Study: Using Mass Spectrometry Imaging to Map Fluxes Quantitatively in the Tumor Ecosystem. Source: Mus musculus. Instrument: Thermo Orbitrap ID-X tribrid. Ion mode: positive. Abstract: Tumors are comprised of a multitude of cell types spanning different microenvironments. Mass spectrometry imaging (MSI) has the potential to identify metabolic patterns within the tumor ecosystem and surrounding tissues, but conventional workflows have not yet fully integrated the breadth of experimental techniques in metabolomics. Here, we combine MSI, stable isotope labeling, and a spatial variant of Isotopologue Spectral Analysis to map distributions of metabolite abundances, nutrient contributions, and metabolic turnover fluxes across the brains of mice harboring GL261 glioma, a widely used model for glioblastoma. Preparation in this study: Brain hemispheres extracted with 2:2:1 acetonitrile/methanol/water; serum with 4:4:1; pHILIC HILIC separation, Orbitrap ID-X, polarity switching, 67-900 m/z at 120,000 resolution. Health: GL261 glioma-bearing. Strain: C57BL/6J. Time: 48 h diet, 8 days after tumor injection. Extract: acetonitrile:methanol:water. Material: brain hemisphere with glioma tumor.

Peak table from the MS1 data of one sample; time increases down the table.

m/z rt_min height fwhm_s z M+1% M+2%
241.159 7.21 7.9e3 7 - - -
238.149 7.21 7.9e3 9 - - -
435.957 7.21 7.8e3 7 - - -
239.153 7.21 7.2e3 9 - - -
240.156 7.21 6.0e3 9 - - -
236.143 7.21 5.8e3 7 - - -
514.837 7.21 5.0e3 7 - - -
545.987 7.21 5.0e3 11 - - -
600.922 7.21 4.4e3 13 - - -
282.118 7.21 4.4e3 7 - - -
436.064 7.24 5.4e4 9 1 36 -
422.979 7.24 1.1e4 18 - - -
305.027 7.24 9.9e3 18 - - -
576.079 7.24 8.5e3 9 - - -
74.096 7.24 8.5e3 7 - - -
215.103 7.24 8.1e3 11 - - -
639.125 7.24 6.2e3 11 - - -
247.129 7.24 6.2e3 7 - - -
137.065 7.24 5.6e3 11 - - -
455.036 7.24 5.2e3 11 - - -
221.077 7.24 3.3e3 11 - - -
79.041 7.27 2.9e4 17 - - -
144.980 7.27 2.8e4 33 - - -
335.074 7.27 2.5e4 9 1 31 -
338.084 7.27 2.1e4 9 - - -
329.076 7.27 1.1e4 20 - - -
106.077 7.27 9.6e3 9 - - -
450.019 7.27 8.6e3 13 - - -
327.069 7.27 7.3e3 11 - - -
481.884 7.27 6.7e3 13 - - -
438.842 7.27 6.0e3 11 - - -
114.057 7.27 5.8e3 21 - - -
108.068 7.27 2.9e3 22 - - -
112.051 7.30 3.4e4 19 - - -
299.970 7.30 2.4e4 22 - - -
198.097 7.30 1.7e4 5 - - -
401.918 7.30 1.1e4 13 - - -
330.079 7.30 1.1e4 20 - - -
89.060 7.30 1.0e4 15 - - -
358.876 7.30 1.0e4 13 - - -
